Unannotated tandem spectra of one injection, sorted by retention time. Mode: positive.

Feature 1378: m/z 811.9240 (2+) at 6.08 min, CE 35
strong (>30%): 737.4390 680.8903 736.6888
medium (5-30%): 680.1945 1166.4907 788.8043 794.1737 1165.5610 666.9646 723.4573 789.6058 1223.4922 722.7416 665.9989 1066.5658 1164.6584 1222.5220 728.1722

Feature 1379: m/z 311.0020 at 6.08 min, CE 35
strong (>30%): 283.0297 247.0465 268.9702
medium (5-30%): 245.0597 205.0617 246.0533 267.9334 248.0881 281.9833 203.0001 209.0415
weak (<5%): 204.0741 210.0718 178.0778 212.1031 175.0075 241.0448 244.1210

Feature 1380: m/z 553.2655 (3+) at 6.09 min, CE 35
strong (>30%): 690.5765 632.0002 701.6348 676.4969 541.8018 575.5178
medium (5-30%): 621.9412 533.5005 481.2852 733.6057 732.8907 457.1962 425.9495 532.0809 681.6425 632.9538 691.4929 538.3701

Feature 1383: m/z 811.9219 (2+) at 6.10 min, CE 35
strong (>30%): 737.3492 680.6633 736.6713 738.0532
medium (5-30%): 788.8553 723.0784 1166.4982 1165.4493 681.4279 666.7562 794.2082 789.6692 1066.4930 728.5883 1223.4843 1067.3954 1164.4016 666.0595

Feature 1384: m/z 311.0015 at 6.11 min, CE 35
strong (>30%): 283.0346 247.0936 268.9631 245.0206
medium (5-30%): 267.9347 282.0567 205.0538 246.1345 248.0714 202.9918 203.9910 209.1981 210.1007
weak (<5%): 178.0725 202.0509 176.9958 212.1453 219.1123

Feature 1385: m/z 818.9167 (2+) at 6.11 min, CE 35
strong (>30%): 736.5528 787.0554 778.0643 786.3631 679.9901 1164.5403 1165.5203
medium (5-30%): 1065.4208 666.1437 1221.5114 744.4636 801.6397 722.5634 472.3173 994.4397 1066.4972 1166.5771 1222.5110

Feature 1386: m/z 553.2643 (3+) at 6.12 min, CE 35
strong (>30%): 690.2775 690.9800 632.0009 575.4952 541.7353 676.5657 621.8366
medium (5-30%): 681.7134 733.5327 538.5198 533.4670 426.0314 532.4710 457.0944 702.0639 701.3306 498.3021 542.4691

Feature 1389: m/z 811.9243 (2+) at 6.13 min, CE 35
strong (>30%): 737.3073 680.9747 736.7035 789.0191
medium (5-30%): 737.9750 680.1687 723.1619 1166.5022 1165.5603 666.6978 794.4699 1223.6050 793.7896 1067.5402 802.6611 728.8891 1066.4532 1222.5232

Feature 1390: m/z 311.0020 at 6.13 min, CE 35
strong (>30%): 283.0220 247.0903 268.9475 245.0605
medium (5-30%): 282.2834 267.9070 205.0800 246.2065 248.1768 204.0220 203.0851 209.2121 244.2337
weak (<5%): 210.1719 178.1063 212.2207 201.9973 211.1525

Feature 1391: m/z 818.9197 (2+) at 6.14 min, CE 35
strong (>30%): 680.0906 786.4041 787.0232 736.5945 778.0244 1164.4293 1165.5269
medium (5-30%): 801.1166 1065.4137 1221.4537 744.3596 665.7687 472.3572 688.0914 737.4700 666.6402 722.2983 994.3410

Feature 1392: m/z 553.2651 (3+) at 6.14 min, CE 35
strong (>30%): 691.0522 690.2423 632.0154 541.8220 676.5977 575.5257 733.0428 621.8098 456.9583 701.6080 538.4207 529.4128 425.8801
medium (5-30%): 533.4166 681.5410 532.2834 622.7659 682.4565

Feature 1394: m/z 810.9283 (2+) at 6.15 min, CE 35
strong (>30%): 679.9761 736.9637 736.2612 722.6026 1164.4843
medium (5-30%): 788.0275 665.9791 1165.5112 1221.5867 1065.4437 1222.5115 793.5623 680.9892 994.3774 1066.4556 727.7972 794.4584 666.9485

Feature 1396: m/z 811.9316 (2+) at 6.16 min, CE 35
strong (>30%): 737.5024 680.5786 736.7661 789.0189
medium (5-30%): 681.3450 723.4149 666.8853 1166.6055 794.1124 1165.7534 1223.5470 1067.4316 1164.6832 728.4944 666.0009 738.5773 1222.4695 802.6201

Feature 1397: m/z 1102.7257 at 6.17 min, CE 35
strong (>30%): 666.2766 665.2591 1084.5254 648.2925
medium (5-30%): 1044.4688 647.2954 485.3040 486.2684 608.3506 971.3719 893.4989 607.2332 504.0949 1074.6719 487.2534 339.3419 892.4399 834.4884

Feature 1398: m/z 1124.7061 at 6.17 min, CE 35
strong (>30%): 1066.5554 1106.5441
medium (5-30%): 1038.2446 993.0005 368.3917 1067.5543 1065.5116 1021.4280 1097.6067 882.5002 1107.6390 955.6370 567.1962 1078.6785 1022.2966
weak (<5%): 1080.5625 1096.5249 1016.9512

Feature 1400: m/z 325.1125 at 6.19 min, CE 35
strong (>30%): 288.7975
medium (5-30%): 271.0126 162.9934 253.0350 259.0938 145.0438 127.1147 307.0722
weak (<5%): 223.0550 247.1180 216.9686

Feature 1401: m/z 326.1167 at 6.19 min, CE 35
strong (>30%): 289.8844
medium (5-30%): 271.9950 254.0409 259.9803 162.9134 163.9867 308.0410
weak (<5%): 282.1083 128.1274 145.0046 127.0211 146.0519 223.9696 248.1573 217.9083

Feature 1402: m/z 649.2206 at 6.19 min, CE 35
strong (>30%): 324.9645
medium (5-30%): 289.0529 486.5531 271.0209 223.0619 324.3561
weak (<5%): 253.0064 258.8473 484.9819

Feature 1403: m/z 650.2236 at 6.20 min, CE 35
strong (>30%): 324.9645 326.0114 437.5733

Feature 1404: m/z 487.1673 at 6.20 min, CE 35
strong (>30%): 324.9008 288.9417
medium (5-30%): 271.0790 163.0954 252.8743
weak (<5%): 144.9602 165.0392 427.0006

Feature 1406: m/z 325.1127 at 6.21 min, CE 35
strong (>30%): 288.9175 271.0096
medium (5-30%): 288.2708 258.8704 163.0192 253.0748 145.0069 307.0237 127.0760
weak (<5%): 247.0233 258.0838 217.0377 223.1477 229.1089

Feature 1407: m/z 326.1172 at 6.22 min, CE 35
strong (>30%): 289.8110
medium (5-30%): 271.9144 259.8788 254.0968 307.9642 162.9445 164.0210
weak (<5%): 146.0816 282.1398 127.0449 248.0316 224.0725 145.1413 128.1352 258.7852 269.1256

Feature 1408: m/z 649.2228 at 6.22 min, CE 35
strong (>30%): 324.9832
medium (5-30%): 486.3484 288.9777 271.0638 487.0952
weak (<5%): 461.0524 253.2154 223.0776 307.0439

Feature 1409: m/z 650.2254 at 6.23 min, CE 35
strong (>30%): 325.0152
medium (5-30%): 259.2689 289.6814 326.1182 289.0456 487.8458 632.4220 301.1883
weak (<5%): 622.9405 254.1050

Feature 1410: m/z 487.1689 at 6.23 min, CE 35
strong (>30%): 324.9814
medium (5-30%): 288.8378 163.0272 145.0262 307.1105
weak (<5%): 271.2101 331.1720 259.0570 292.9714 305.7990 432.8918

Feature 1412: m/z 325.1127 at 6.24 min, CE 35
strong (>30%): 289.0427 271.0716
medium (5-30%): 288.3293 162.9831 258.9343 253.0508 144.9698 127.1253 307.0858
weak (<5%): 247.1473 216.9607 223.0254 258.2670 229.0577

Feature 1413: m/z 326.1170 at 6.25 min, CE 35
strong (>30%): 289.8749
medium (5-30%): 272.1889 259.7532 289.2026 253.9938 162.8548 144.9955 163.9451 308.0063 282.0926
weak (<5%): 128.1475 127.0636 269.2383 224.0540 146.0390 230.1513 248.1028 218.0154

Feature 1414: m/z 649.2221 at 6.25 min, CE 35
strong (>30%): 325.0477
medium (5-30%): 288.9984 486.9924 271.1948 258.8472 486.3073
weak (<5%): 195.0607 223.1113 253.1915 323.3826 261.3032 387.0125 211.2617 252.2860

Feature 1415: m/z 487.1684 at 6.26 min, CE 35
strong (>30%): 325.0738
medium (5-30%): 288.9053 163.1675 271.0941 199.0425 469.0489 145.0039
weak (<5%): 258.8126 253.0249 407.3161 444.9880 301.0005 219.0997

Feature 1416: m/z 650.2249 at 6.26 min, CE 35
strong (>30%): 325.1187 623.5925 489.0230 593.6093 223.2058
medium (5-30%): 325.8509 281.3228 289.1039 270.8406 217.1367 632.6856 319.0800

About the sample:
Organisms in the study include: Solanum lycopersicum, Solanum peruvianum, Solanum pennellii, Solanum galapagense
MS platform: LTQ-FT (Thermo Fisher Scientific)
This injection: organism: Solanum peruvianum; tissue: fruit; cultivar: LA0372
Dataset: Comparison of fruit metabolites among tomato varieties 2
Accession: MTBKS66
